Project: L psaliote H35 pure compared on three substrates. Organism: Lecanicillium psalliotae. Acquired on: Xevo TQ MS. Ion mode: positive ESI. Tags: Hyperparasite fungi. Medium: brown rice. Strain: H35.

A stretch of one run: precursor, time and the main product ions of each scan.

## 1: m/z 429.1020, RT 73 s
165.993 / 53; 166.009 / 27; 190.020 / 34; 242.985 / 40; 243.039 / 27; 268.013 / 48; 273.053 / 69; 275.958 / 24; 283.076 / 51; 313.006 / 30; 325.919 / 100; 328.977 / 26; 329.014 / 37; 341.987 / 41; 345.012 / 34; 346.028 / 26; 347.067 / 25; 410.249 / 57

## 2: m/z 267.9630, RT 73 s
120.040 / 10; 136.061 / 100; 141.993 / 18; 167.023 / 11; 181.997 / 13; 183.005 / 9; 183.024 / 57; 185.986 / 22; 202.985 / 13; 207.999 / 15; 211.017 / 23; 225.992 / 10; 227.014 / 10; 227.051 / 9; 228.043 / 20; 251.060 / 28; 252.080 / 14; 254.019 / 10

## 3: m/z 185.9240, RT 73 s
84.968 / 7; 98.015 / 9; 98.022 / 13; 99.026 / 7; 126.997 / 18; 128.027 / 8; 140.075 / 8; 143.042 / 13; 144.058 / 7; 145.008 / 100; 146.010 / 15; 146.031 / 16; 146.039 / 65; 150.054 / 10; 163.014 / 15; 164.029 / 9; 164.048 / 13; 171.015 / 8

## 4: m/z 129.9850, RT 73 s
68.056 / 2; 69.053 / 2; 80.016 / 3; 84.040 / 2; 104.051 / 8; 112.038 / 100; 112.045 / 30; 113.042 / 4; 113.049 / 3

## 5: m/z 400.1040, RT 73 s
170.038 / 100; 180.085 / 38; 188.046 / 48; 214.029 / 46; 226.967 / 23; 228.067 / 25; 241.999 / 40; 243.022 / 29; 266.113 / 24; 279.106 / 40; 279.200 / 40; 283.050 / 39; 300.064 / 38; 333.009 / 55; 345.022 / 64; 355.051 / 57; 361.019 / 26; 383.244 / 37

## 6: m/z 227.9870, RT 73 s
97.966 / 15; 140.984 / 22; 141.993 / 100; 145.008 / 28; 146.038 / 57; 172.017 / 21; 183.035 / 13; 185.986 / 25; 186.972 / 15; 186.989 / 13; 187.017 / 91; 199.035 / 12; 209.002 / 12; 211.018 / 49; 212.052 / 27; 213.030 / 56; 213.050 / 13; 213.081 / 16

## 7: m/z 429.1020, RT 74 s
198.997 / 22; 222.071 / 50; 227.076 / 35; 233.988 / 33; 256.085 / 39; 268.011 / 39; 268.026 / 25; 273.053 / 35; 298.975 / 29; 328.979 / 33; 332.015 / 32; 338.038 / 27; 348.993 / 33; 350.873 / 30; 366.261 / 31; 410.257 / 83; 411.260 / 100; 413.039 / 29

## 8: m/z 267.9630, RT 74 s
132.040 / 12; 136.065 / 100; 141.991 / 7; 142.000 / 8; 167.025 / 7; 183.021 / 25; 185.984 / 10; 211.018 / 17; 225.086 / 11; 228.042 / 18; 229.028 / 11; 230.233 / 22; 231.044 / 8; 232.013 / 9; 239.052 / 8; 251.015 / 14; 251.985 / 13; 254.021 / 8

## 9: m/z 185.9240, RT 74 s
98.018 / 12; 99.004 / 10; 101.015 / 8; 112.977 / 16; 112.984 / 8; 114.998 / 13; 127.000 / 9; 128.031 / 14; 132.050 / 20; 144.009 / 14; 144.031 / 10; 145.006 / 100; 146.013 / 6; 146.037 / 73; 160.088 / 8; 163.017 / 16; 169.009 / 8; 169.032 / 6

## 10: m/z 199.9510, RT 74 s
97.972 / 19; 102.997 / 23; 106.991 / 25; 114.994 / 16; 116.976 / 90; 124.890 / 22; 131.026 / 21; 140.954 / 19; 142.992 / 19; 157.998 / 42; 158.014 / 24; 158.982 / 30; 158.992 / 39; 159.023 / 100; 159.993 / 16; 160.918 / 17; 160.995 / 35; 183.027 / 17

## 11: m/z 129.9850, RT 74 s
104.046 / 10; 105.032 / 3; 106.036 / 2; 111.002 / 4; 112.039 / 100; 113.040 / 2; 114.037 / 3; 115.012 / 4; 115.054 / 4; 117.070 / 3; 127.054 / 4

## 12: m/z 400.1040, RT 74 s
86.102 / 21; 170.042 / 100; 214.027 / 90; 243.068 / 21; 253.957 / 26; 260.998 / 39; 268.006 / 33; 283.050 / 61; 284.048 / 26; 300.059 / 40; 300.984 / 27; 301.064 / 22; 310.929 / 23; 317.029 / 22; 319.993 / 21; 345.020 / 44; 366.105 / 38; 383.104 / 31

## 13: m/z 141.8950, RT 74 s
60.986 / 43; 78.994 / 4; 79.001 / 4; 100.013 / 7; 100.956 / 10; 102.014 / 100; 103.023 / 4; 103.958 / 3; 108.928 / 3; 116.051 / 4; 116.061 / 4; 120.024 / 9; 128.012 / 3; 128.044 / 3

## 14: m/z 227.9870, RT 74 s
101.009 / 28; 140.951 / 19; 141.993 / 75; 142.992 / 15; 145.005 / 40; 146.043 / 39; 167.993 / 14; 169.007 / 48; 170.037 / 17; 184.053 / 27; 185.985 / 49; 187.018 / 100; 188.049 / 16; 194.969 / 16; 211.018 / 36; 212.045 / 29; 213.031 / 18; 213.084 / 22

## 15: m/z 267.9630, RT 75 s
136.062 / 100; 137.063 / 13; 141.997 / 6; 160.994 / 6; 166.961 / 5; 172.015 / 6; 183.019 / 9; 204.078 / 8; 210.033 / 8; 211.016 / 9; 222.075 / 5; 226.034 / 5; 227.107 / 7; 228.048 / 8; 229.032 / 9; 249.988 / 6; 250.024 / 6; 251.011 / 28

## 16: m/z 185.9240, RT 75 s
84.961 / 5; 98.014 / 6; 114.996 / 10; 127.000 / 10; 130.987 / 22; 132.042 / 6; 143.928 / 5; 145.007 / 100; 146.038 / 39; 146.050 / 33; 146.098 / 5; 147.031 / 5; 163.017 / 15; 163.031 / 5; 164.053 / 6; 170.120 / 16; 171.027 / 6; 171.195 / 6

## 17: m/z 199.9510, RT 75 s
72.989 / 32; 96.961 / 29; 102.995 / 36; 112.972 / 28; 114.994 / 30; 116.979 / 30; 129.011 / 16; 139.982 / 16; 140.976 / 31; 157.997 / 17; 158.961 / 18; 158.988 / 100; 159.024 / 86; 161.003 / 23; 167.019 / 21; 182.039 / 16; 183.024 / 35; 183.040 / 26

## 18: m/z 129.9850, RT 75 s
61.016 / 3; 77.031 / 2; 77.041 / 14; 80.016 / 4; 104.053 / 14; 112.040 / 100; 115.000 / 3

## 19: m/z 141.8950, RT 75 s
59.927 / 3; 60.985 / 17; 95.013 / 3; 100.959 / 10; 101.953 / 3; 102.012 / 100; 103.954 / 4; 104.018 / 3; 118.967 / 3; 120.024 / 6; 125.021 / 3; 127.058 / 10; 128.009 / 8

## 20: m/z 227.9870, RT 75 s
141.996 / 82; 145.010 / 21; 146.041 / 14; 163.025 / 13; 168.950 / 20; 169.008 / 23; 170.984 / 51; 171.018 / 19; 185.984 / 49; 187.018 / 100; 188.998 / 27; 189.019 / 12; 200.050 / 12; 204.079 / 17; 211.016 / 48; 212.995 / 16; 213.027 / 35; 213.078 / 12

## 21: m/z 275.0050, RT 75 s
83.013 / 3; 163.038 / 3; 169.021 / 3; 183.017 / 4; 191.033 / 100; 192.040 / 8; 194.975 / 3; 196.962 / 2; 201.047 / 39; 215.062 / 3; 216.905 / 3; 219.066 / 3; 229.027 / 4; 229.038 / 2; 233.987 / 3; 234.984 / 4

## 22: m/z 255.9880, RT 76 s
129.050 / 5; 130.045 / 5; 133.001 / 11; 156.961 / 5; 170.034 / 6; 174.024 / 4; 176.028 / 10; 188.047 / 8; 194.981 / 6; 197.015 / 8; 197.030 / 5; 197.961 / 9; 212.050 / 100; 213.048 / 5; 213.086 / 6; 214.995 / 9; 230.064 / 10; 240.081 / 5

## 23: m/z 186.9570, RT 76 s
112.979 / 13; 114.995 / 6; 117.011 / 6; 121.044 / 7; 128.029 / 7; 128.040 / 8; 129.011 / 8; 130.994 / 7; 135.044 / 7; 145.008 / 100; 146.039 / 38; 147.042 / 13; 149.022 / 8; 160.042 / 6; 160.072 / 18; 163.018 / 23; 169.012 / 8; 171.024 / 13

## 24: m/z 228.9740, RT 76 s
126.990 / 38; 139.035 / 24; 145.011 / 28; 160.050 / 25; 168.953 / 29; 169.008 / 31; 169.930 / 46; 170.015 / 29; 170.035 / 18; 170.991 / 50; 186.072 / 26; 187.022 / 100; 188.997 / 40; 197.005 / 34; 211.020 / 41; 212.044 / 21; 213.032 / 73; 213.040 / 39

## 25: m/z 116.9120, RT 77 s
74.901 / 39; 89.037 / 46; 92.053 / 34; 102.011 / 100; 102.024 / 57

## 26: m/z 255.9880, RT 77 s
115.953 / 5; 130.040 / 6; 133.003 / 10; 138.050 / 14; 140.027 / 8; 142.954 / 5; 156.066 / 9; 166.012 / 7; 168.924 / 5; 170.042 / 15; 174.034 / 18; 196.059 / 8; 212.050 / 100; 213.079 / 13; 230.057 / 9; 230.070 / 8; 240.113 / 5; 241.064 / 5

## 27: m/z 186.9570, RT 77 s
71.956 / 6; 87.001 / 7; 96.989 / 5; 98.022 / 8; 101.022 / 8; 103.006 / 15; 112.985 / 5; 114.995 / 20; 121.083 / 7; 130.990 / 6; 141.013 / 6; 145.008 / 100; 146.008 / 5; 146.018 / 5; 146.036 / 28; 149.024 / 8; 163.018 / 6; 173.003 / 9

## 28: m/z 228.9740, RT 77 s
121.006 / 13; 126.997 / 13; 140.991 / 25; 141.977 / 16; 143.945 / 18; 145.006 / 25; 145.069 / 24; 146.043 / 28; 169.005 / 19; 169.928 / 22; 170.985 / 64; 185.989 / 13; 187.015 / 100; 188.998 / 37; 211.013 / 21; 212.050 / 33; 213.034 / 98; 214.042 / 24

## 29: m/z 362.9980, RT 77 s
114.951 / 26; 172.143 / 55; 212.002 / 21; 233.902 / 26; 274.013 / 22; 277.027 / 23; 299.990 / 21; 301.023 / 24; 319.178 / 23; 320.054 / 31; 321.016 / 100; 322.016 / 36; 330.017 / 23; 345.009 / 55; 345.028 / 53; 346.023 / 30; 348.036 / 22; 349.018 / 47

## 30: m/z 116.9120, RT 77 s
102.013 / 67; 115.056 / 100
